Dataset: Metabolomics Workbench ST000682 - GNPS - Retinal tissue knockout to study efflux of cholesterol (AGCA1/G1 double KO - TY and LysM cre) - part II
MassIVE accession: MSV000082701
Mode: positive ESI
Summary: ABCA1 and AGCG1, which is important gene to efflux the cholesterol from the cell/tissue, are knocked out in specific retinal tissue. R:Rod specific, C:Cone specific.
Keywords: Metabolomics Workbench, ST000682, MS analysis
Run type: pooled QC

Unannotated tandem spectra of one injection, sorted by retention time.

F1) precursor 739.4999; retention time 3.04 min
-----
219.173: 0.042
397.207: 0.032
411.173: 0.022
414.194: 0.016
419.183: 0.034
435.170: 0.135
531.278: 0.292
545.278: 0.083
553.257: 0.967
587.460: 0.024
589.279: 0.017
589.327: 0.932
632.378: 0.554
739.500: 1.000
-----

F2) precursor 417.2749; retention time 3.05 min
-----
59.062: 0.074
275.259: 1.000
341.091: 0.165
341.253: 0.175
341.292: 0.074
377.350: 0.091
395.289: 0.369
395.310: 0.102
400.342: 0.053
412.279: 0.053
412.320: 0.288
412.384: 0.072
412.451: 0.348
417.274: 0.919
-----

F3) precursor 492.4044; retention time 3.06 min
-----
102.130: 0.056
275.258: 0.520
307.101: 0.088
341.092: 0.118
363.175: 0.142
377.347: 0.068
395.288: 0.095
412.311: 0.100
412.330: 0.083
412.450: 0.151
417.276: 1.000
417.346: 0.056
419.237: 0.108
475.299: 0.223
-----

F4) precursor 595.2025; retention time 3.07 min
-----
59.063: 0.164
275.258: 0.323
307.113: 0.170
309.281: 1.000
412.320: 0.184
417.269: 0.540
417.292: 0.223
475.284: 0.177
475.307: 0.231
492.336: 0.256
492.386: 0.222
547.419: 0.305
564.358: 0.249
564.446: 0.891
-----

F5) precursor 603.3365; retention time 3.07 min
-----
59.062: 0.186
275.260: 0.183
307.112: 0.164
309.282: 0.703
417.274: 0.487
475.285: 0.162
475.305: 0.181
492.340: 0.274
564.344: 0.211
564.448: 1.000
595.299: 0.625
595.332: 0.280
595.373: 0.220
603.335: 0.664
-----

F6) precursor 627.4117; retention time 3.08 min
-----
59.063: 0.101
219.174: 1.000
301.139: 0.051
309.278: 0.110
417.270: 0.097
475.318: 0.054
492.335: 0.060
564.357: 0.126
564.431: 0.072
564.456: 0.106
595.308: 0.200
603.337: 0.316
603.422: 0.100
603.461: 0.111
-----

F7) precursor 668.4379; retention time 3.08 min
-----
59.063: 0.105
219.174: 1.000
417.275: 0.048
475.318: 0.058
564.439: 0.098
595.295: 0.094
595.324: 0.066
603.335: 0.122
603.438: 0.077
627.342: 0.063
627.375: 0.081
627.426: 0.838
627.523: 0.092
668.443: 0.372
-----

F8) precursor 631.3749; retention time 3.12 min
-----
59.062: 0.111
156.138: 0.030
174.148: 0.105
269.245: 0.084
301.141: 0.021
367.282: 1.000
385.329: 0.046
395.200: 0.026
395.243: 0.028
395.279: 0.075
402.219: 0.029
402.252: 0.021
402.359: 0.656
631.377: 0.431
-----

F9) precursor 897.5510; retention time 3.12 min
-----
174.148: 0.020
269.248: 0.040
367.281: 0.519
385.324: 0.030
395.269: 0.047
402.357: 0.367
553.256: 1.000
631.175: 0.021
631.283: 0.021
631.316: 0.032
631.373: 0.579
631.443: 0.051
631.483: 0.144
897.549: 0.289
-----

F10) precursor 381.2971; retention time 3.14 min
-----
277.273: 0.010
301.141: 0.171
333.294: 0.011
335.126: 0.027
351.309: 1.000
381.300: 0.125
-----

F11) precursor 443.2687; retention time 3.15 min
-----
277.267: 0.030
301.143: 0.150
309.207: 0.051
323.226: 0.077
327.221: 0.144
335.125: 0.038
341.236: 0.329
345.229: 0.047
351.308: 1.000
359.247: 0.111
369.319: 0.016
381.297: 0.220
383.250: 0.114
443.263: 0.410
-----

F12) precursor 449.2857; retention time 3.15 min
-----
59.062: 0.295
301.142: 0.129
327.221: 0.466
341.236: 0.716
345.233: 0.159
351.307: 1.000
359.245: 0.223
367.282: 0.287
381.297: 0.209
383.245: 0.101
383.264: 0.080
443.264: 0.431
443.323: 0.081
449.285: 0.111
-----

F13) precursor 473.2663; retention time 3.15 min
-----
59.063: 0.251
327.222: 0.411
341.235: 0.769
345.234: 0.283
351.310: 1.000
359.249: 0.276
367.280: 0.685
381.300: 0.245
383.249: 0.255
389.266: 0.164
443.268: 0.539
449.286: 0.230
449.339: 0.538
473.261: 0.539
-----

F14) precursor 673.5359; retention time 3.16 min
-----
219.173: 0.037
329.243: 0.813
367.282: 0.143
384.189: 0.023
389.262: 0.048
597.402: 0.083
602.358: 1.000
631.524: 0.014
638.315: 0.026
638.429: 0.171
673.537: 0.472
-----

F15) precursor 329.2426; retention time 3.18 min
-----
149.023: 0.283
174.997: 0.012
205.085: 0.021
253.252: 0.016
271.267: 0.026
279.155: 0.012
327.080: 0.049
327.198: 0.017
327.291: 1.000
329.244: 0.425
-----

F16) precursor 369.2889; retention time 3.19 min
-----
149.022: 0.018
271.264: 0.008
327.073: 0.013
327.195: 0.009
327.247: 0.007
327.289: 0.324
329.153: 0.009
329.189: 0.026
329.241: 0.230
329.294: 0.047
347.279: 0.016
347.302: 0.008
352.241: 0.008
369.288: 1.000
-----

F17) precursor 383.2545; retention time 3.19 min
-----
301.140: 0.021
323.225: 0.096
327.089: 0.016
327.292: 0.190
329.188: 0.011
329.243: 0.130
329.302: 0.036
341.235: 0.418
347.298: 0.017
359.245: 0.125
368.118: 0.012
369.202: 0.024
369.289: 1.000
383.256: 0.268
-----

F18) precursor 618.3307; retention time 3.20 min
-----
149.021: 0.006
301.141: 0.014
341.234: 0.009
350.301: 0.005
369.286: 0.013
383.253: 0.006
391.288: 0.020
413.266: 0.240
413.325: 0.008
413.452: 0.011
471.256: 0.442
471.365: 0.008
616.356: 0.008
618.331: 1.000
-----

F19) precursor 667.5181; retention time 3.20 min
-----
309.208: 0.043
323.225: 0.032
327.220: 0.126
341.236: 0.115
345.231: 0.046
359.248: 0.027
383.247: 0.051
401.260: 0.013
413.264: 0.082
471.255: 0.178
607.499: 0.170
618.332: 0.718
665.381: 0.008
667.519: 1.000
-----

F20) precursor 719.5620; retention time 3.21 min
-----
309.213: 0.005
327.221: 0.051
341.236: 0.036
345.231: 0.022
359.246: 0.009
383.247: 0.013
413.266: 0.011
471.254: 0.017
607.495: 0.038
618.332: 0.105
667.518: 0.280
717.263: 0.006
719.561: 1.000
-----

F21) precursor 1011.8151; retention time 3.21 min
-----
327.222: 0.011
618.329: 0.029
667.519: 0.352
719.562: 1.000
727.534: 0.043
1011.813: 0.391
-----

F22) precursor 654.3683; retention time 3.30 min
-----
353.188: 0.037
393.086: 0.017
525.195: 0.034
581.269: 0.109
637.321: 1.000
-----

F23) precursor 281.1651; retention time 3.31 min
-----
59.054: 0.010
67.054: 0.013
121.027: 0.054
122.034: 0.044
123.030: 0.063
127.087: 0.014
137.103: 0.016
149.023: 0.663
150.025: 0.747
151.027: 1.000
164.927: 0.010
205.094: 0.012
206.085: 0.019
207.088: 0.121
-----

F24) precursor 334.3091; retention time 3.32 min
-----
107.072: 0.011
149.023: 0.124
159.114: 0.011
205.106: 0.014
265.257: 0.012
284.298: 0.124
300.293: 0.014
301.143: 1.000
313.142: 0.017
313.157: 0.016
313.204: 0.011
313.229: 0.020
317.276: 0.010
317.300: 0.050
-----

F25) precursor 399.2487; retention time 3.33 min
-----
59.061: 0.097
147.063: 0.101
241.191: 0.106
259.192: 0.097
279.096: 0.102
301.143: 1.000
317.295: 0.145
337.126: 0.146
337.217: 0.246
366.217: 0.208
366.266: 0.338
371.207: 0.259
371.316: 0.278
371.389: 0.107
-----

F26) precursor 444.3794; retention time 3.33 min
-----
59.063: 0.527
175.009: 0.102
279.103: 0.188
283.264: 0.100
284.288: 0.165
301.140: 1.000
317.295: 0.142
366.261: 0.318
371.196: 0.100
371.305: 0.278
371.323: 0.126
381.331: 0.104
399.252: 0.342
399.333: 0.285
-----

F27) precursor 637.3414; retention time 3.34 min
-----
165.028: 0.022
297.124: 0.013
301.140: 0.424
353.185: 0.076
366.258: 0.022
371.319: 0.014
399.312: 0.020
444.379: 0.022
525.182: 0.014
525.213: 0.021
579.295: 0.028
579.400: 0.019
581.274: 0.100
637.335: 1.000
-----

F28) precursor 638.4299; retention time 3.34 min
-----
165.032: 0.160
241.061: 0.080
297.129: 0.118
301.141: 1.000
337.019: 0.060
353.188: 0.578
354.191: 0.092
393.091: 0.111
399.247: 0.068
525.215: 0.249
579.287: 0.094
581.276: 0.859
582.284: 0.165
638.435: 0.114
-----

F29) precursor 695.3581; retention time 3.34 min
-----
59.063: 0.241
301.139: 0.083
353.186: 0.102
354.187: 0.030
393.089: 0.024
525.211: 0.045
579.292: 0.022
580.542: 0.018
581.277: 0.181
582.278: 0.106
637.337: 1.000
638.333: 0.723
693.159: 0.018
-----

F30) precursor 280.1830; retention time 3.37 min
-----
121.028: 0.048
122.032: 0.041
143.154: 0.011
149.023: 0.990
150.026: 1.000
205.086: 0.061
206.089: 0.182
-----

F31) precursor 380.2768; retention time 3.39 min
-----
59.061: 0.029
60.080: 0.039
102.129: 1.000
115.074: 0.031
149.022: 0.186
195.125: 0.062
195.138: 0.027
241.117: 0.049
279.088: 0.032
279.150: 0.048
324.195: 0.143
324.235: 0.046
324.327: 0.126
363.297: 0.097
-----

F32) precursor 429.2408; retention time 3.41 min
-----
59.062: 0.042
301.138: 0.032
361.308: 0.013
380.279: 0.012
385.332: 0.323
403.342: 0.185
408.342: 0.011
412.306: 0.011
413.264: 0.909
413.328: 0.018
420.270: 0.012
423.962: 0.014
425.323: 1.000
429.244: 0.103
-----

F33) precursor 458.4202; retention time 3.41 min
-----
88.114: 0.066
301.142: 0.051
385.332: 0.347
403.339: 0.207
412.263: 0.019
413.263: 0.834
425.327: 1.000
425.385: 0.019
429.237: 0.107
429.256: 0.063
429.330: 0.023
429.358: 0.022
441.329: 0.020
458.418: 0.058
-----

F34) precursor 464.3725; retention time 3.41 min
-----
74.098: 0.204
301.150: 0.057
385.329: 0.352
395.265: 0.060
403.340: 0.188
413.268: 0.924
425.324: 1.000
429.231: 0.171
429.252: 0.060
458.315: 0.037
458.342: 0.040
458.363: 0.062
458.428: 0.075
464.377: 0.098
-----

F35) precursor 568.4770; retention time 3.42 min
-----
138.092: 0.039
377.344: 0.043
385.332: 0.285
403.348: 0.146
413.266: 0.625
425.321: 0.753
429.229: 0.042
429.245: 0.099
429.348: 0.053
458.434: 0.041
464.369: 0.127
478.384: 1.000
551.449: 0.108
568.475: 0.274
-----

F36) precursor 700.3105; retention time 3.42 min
-----
385.331: 0.079
403.336: 0.032
413.270: 0.205
425.323: 0.198
429.236: 0.062
458.375: 0.033
478.390: 0.363
551.451: 0.031
568.263: 0.028
568.351: 0.043
568.476: 0.057
659.285: 1.000
677.290: 0.035
700.315: 0.037
-----

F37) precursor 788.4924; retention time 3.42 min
-----
59.063: 0.040
385.328: 0.041
413.270: 0.111
425.321: 0.121
458.324: 0.023
478.334: 0.027
478.392: 0.204
568.478: 0.058
659.285: 1.000
677.285: 0.027
677.308: 0.049
700.313: 0.021
700.447: 0.027
788.492: 0.171
-----

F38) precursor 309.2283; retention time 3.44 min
-----
57.077: 0.027
59.054: 0.231
59.061: 0.109
127.083: 0.080
181.138: 0.048
261.118: 1.000
-----

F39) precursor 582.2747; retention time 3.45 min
-----
149.023: 0.148
223.046: 0.095
363.173: 0.062
385.329: 0.256
391.280: 0.300
449.340: 0.771
449.370: 0.092
453.117: 0.062
475.285: 0.095
475.313: 0.067
492.403: 0.125
509.182: 0.267
565.249: 1.000
582.278: 0.101
-----

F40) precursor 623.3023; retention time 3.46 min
-----
59.063: 0.155
223.052: 0.096
363.173: 0.081
385.335: 0.086
391.284: 0.214
449.336: 0.595
453.120: 0.092
475.301: 0.110
492.340: 0.107
509.191: 0.301
565.248: 1.000
582.282: 0.115
582.494: 0.132
623.309: 0.371
-----

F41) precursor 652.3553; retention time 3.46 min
-----
88.112: 0.125
223.050: 0.080
279.113: 0.089
363.166: 0.079
385.333: 0.254
391.291: 0.213
449.340: 0.701
492.396: 0.122
509.184: 0.336
565.247: 1.000
582.281: 0.135
623.304: 0.648
623.387: 0.084
652.351: 0.242
-----

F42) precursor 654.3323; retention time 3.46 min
-----
353.182: 0.027
385.330: 0.033
391.288: 0.046
393.086: 0.030
449.340: 0.173
509.186: 0.107
525.192: 0.035
565.251: 0.310
581.253: 0.147
582.281: 0.050
623.306: 0.232
637.311: 1.000
652.351: 0.104
654.337: 0.246
-----

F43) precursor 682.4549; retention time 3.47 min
-----
509.177: 0.044
525.186: 0.056
565.246: 0.142
581.247: 0.144
582.272: 0.029
623.303: 0.119
635.285: 0.035
637.307: 1.000
652.284: 0.039
652.337: 0.038
654.338: 0.157
654.391: 0.032
659.274: 0.097
659.302: 0.140
-----

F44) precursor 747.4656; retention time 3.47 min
-----
449.342: 0.073
506.193: 0.088
525.187: 0.061
562.246: 0.050
565.242: 0.170
581.252: 0.228
618.316: 0.233
623.306: 0.082
637.309: 1.000
652.341: 0.062
654.333: 0.161
659.292: 0.182
659.353: 0.063
747.461: 0.091
-----

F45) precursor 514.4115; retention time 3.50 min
-----
125.022: 0.415
149.023: 0.592
171.028: 0.265
227.094: 0.216
279.155: 0.189
371.317: 1.000
425.299: 0.199
442.317: 0.192
455.337: 0.180
490.361: 0.187
490.388: 0.193
490.404: 0.245
497.396: 0.260
514.414: 0.740
-----

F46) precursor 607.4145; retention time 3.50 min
-----
59.063: 0.171
171.028: 0.221
279.175: 0.113
371.313: 0.513
413.268: 0.143
442.321: 0.108
442.345: 0.219
479.371: 0.219
490.374: 0.159
490.408: 0.138
497.382: 0.210
514.271: 0.160
514.325: 0.148
514.409: 1.000
-----

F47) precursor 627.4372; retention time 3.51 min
-----
59.063: 0.298
371.324: 0.207
425.315: 0.138
479.387: 0.135
490.391: 0.242
497.393: 0.216
514.300: 0.154
514.415: 0.807
607.295: 0.126
607.362: 0.184
607.405: 1.000
607.448: 0.202
607.506: 0.126
627.442: 0.684
-----

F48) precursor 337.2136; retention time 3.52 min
-----
59.063: 1.000
121.026: 0.014
122.029: 0.018
123.029: 0.018
123.087: 0.011
149.023: 0.276
150.026: 0.332
151.029: 0.441
193.096: 0.012
206.089: 0.035
207.089: 0.035
281.155: 0.035
281.180: 0.028
281.218: 0.015
-----

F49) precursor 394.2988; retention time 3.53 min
-----
133.085: 0.142
149.022: 0.479
150.025: 0.710
151.027: 0.823
152.031: 0.193
195.123: 0.400
279.095: 0.184
281.164: 0.135
337.216: 0.247
337.239: 0.130
366.267: 0.735
366.336: 0.112
377.322: 0.138
394.300: 1.000
-----

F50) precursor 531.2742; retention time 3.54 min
-----
119.085: 1.000
133.064: 0.303
149.023: 0.075
195.123: 0.054
307.121: 0.052
366.269: 0.112
394.298: 0.185
394.337: 0.050
397.202: 0.132
411.179: 0.046
419.370: 0.084
436.339: 0.125
436.392: 0.098
531.277: 0.932
-----

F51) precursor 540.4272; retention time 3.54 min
-----
133.065: 0.090
165.091: 0.115
191.108: 0.241
211.095: 0.062
235.100: 0.075
253.108: 0.178
271.121: 0.149
394.295: 0.068
397.199: 0.099
436.349: 0.085
523.400: 0.351
531.274: 1.000
531.391: 0.090
540.429: 0.546
-----

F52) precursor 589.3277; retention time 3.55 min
-----
59.063: 0.470
165.091: 0.102
191.107: 0.232
211.096: 0.065
235.099: 0.078
253.107: 0.123
271.118: 0.254
394.300: 0.062
436.354: 0.068
523.403: 0.401
531.280: 0.566
540.423: 0.562
540.478: 0.052
589.328: 1.000
-----

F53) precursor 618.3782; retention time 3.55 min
-----
88.112: 0.051
191.108: 0.052
207.106: 0.024
235.101: 0.026
271.121: 0.075
523.398: 0.177
531.273: 0.304
531.449: 0.029
540.317: 0.029
540.427: 0.214
589.327: 1.000
589.450: 0.076
589.496: 0.030
618.382: 0.128
-----

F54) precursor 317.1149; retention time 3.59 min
-----
128.960: 0.022
215.123: 0.026
265.181: 0.022
275.275: 0.109
292.989: 0.044
293.178: 0.090
293.197: 0.087
293.232: 0.021
293.285: 0.128
310.189: 0.037
310.222: 0.045
310.239: 0.033
310.310: 1.000
317.118: 0.153
-----

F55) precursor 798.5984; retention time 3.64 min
-----
149.022: 0.231
167.034: 0.098
279.156: 0.079
301.144: 0.050
391.284: 1.000
408.316: 0.026
413.263: 0.875
459.349: 0.022
459.398: 0.023
729.396: 0.713
729.475: 0.022
729.520: 0.023
729.586: 0.044
798.602: 0.057
-----

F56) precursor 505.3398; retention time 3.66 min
-----
59.063: 0.143
267.268: 0.062
285.281: 0.050
298.309: 0.203
312.324: 0.045
341.305: 0.292
359.315: 0.183
359.369: 0.043
376.340: 0.047
380.095: 0.032
381.230: 0.035
381.297: 1.000
423.341: 0.203
505.334: 0.169
-----

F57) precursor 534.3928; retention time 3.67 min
-----
88.111: 0.058
267.261: 0.054
298.310: 0.141
312.331: 0.072
341.303: 0.295
359.316: 0.211
359.389: 0.044
376.344: 0.055
381.298: 1.000
423.341: 0.237
470.356: 0.044
505.332: 0.147
505.351: 0.183
534.392: 0.112
-----

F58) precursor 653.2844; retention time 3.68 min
-----
298.311: 0.050
341.304: 0.077
359.314: 0.053
381.298: 0.293
423.348: 0.062
505.334: 0.087
524.200: 0.056
541.159: 0.106
545.332: 0.217
545.383: 0.559
580.266: 0.125
597.226: 0.281
636.330: 0.753
653.281: 1.000
-----

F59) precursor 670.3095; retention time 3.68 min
-----
329.098: 0.019
381.298: 0.020
409.065: 0.017
541.155: 0.113
545.324: 0.017
545.383: 0.044
580.267: 0.020
597.219: 0.261
636.325: 0.136
653.283: 1.000
653.450: 0.012
670.309: 0.194
-----

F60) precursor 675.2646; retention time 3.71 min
-----
181.026: 0.031
267.271: 0.011
285.165: 0.010
303.180: 0.011
397.295: 0.022
407.140: 0.060
415.307: 0.014
423.315: 0.014
447.289: 0.287
464.320: 0.134
464.373: 0.171
464.419: 0.015
507.342: 0.015
675.269: 1.000
-----
